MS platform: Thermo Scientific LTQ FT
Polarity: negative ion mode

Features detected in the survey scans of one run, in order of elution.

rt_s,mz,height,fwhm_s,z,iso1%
2432,923.248,5.1e4,10,1,44
2457,611.142,1.5e5,16,1,31
2490,951.225,7.0e4,14,1,44
2500,989.450,6.9e4,10,1,46
2564,677.152,2.3e6,15,1,36
2564,515.120,2.0e5,17,1,27
2564,699.135,1.0e5,15,1,40
2570,595.146,7.5e5,13,1,32
2594,625.156,9.9e4,15,1,37
2595,595.145,5.4e5,13,1,32
2607,287.056,4.7e5,15,1,15
2607,575.119,9.0e4,12,1,32
2607,355.043,4.7e4,15,1,19
2660,595.146,1.0e5,15,1,30
2680,981.235,6.9e4,17,1,51
2680,1029.443,5.6e4,12,1,48
2699,1009.454,1.4e5,13,1,47
2705,595.146,7.9e5,12,1,32
2732,595.147,1.1e5,16,1,31
2736,935.229,9.3e4,11,1,51
2798,595.147,9.4e4,14,1,31
2813,867.390,4.9e4,12,1,42
2852,498.050,3.5e5,13,1,23
2903,867.391,4.7e4,13,1,46
2937,681.148,7.6e4,15,1,35
2949,339.049,9.6e4,12,1,19
2952,579.107,1.5e5,25,-,-
2952,611.118,8.2e4,27,1,31
2954,765.097,1.2e5,25,1,44
2954,826.692,5.9e4,22,2,71
2956,837.182,1.4e5,20,-,-
2956,962.728,1.1e5,20,2,69
2956,606.056,4.9e4,22,-,-
2957,566.116,7.4e4,22,-,-
2957,1178.294,5.4e4,13,-,-
2957,1035.169,4.8e4,20,-,-
2959,815.198,7.6e6,17,1,49
2959,951.234,1.1e6,15,2,114
2959,1087.269,9.0e5,15,2,100
2959,815.701,5.0e5,15,1,27
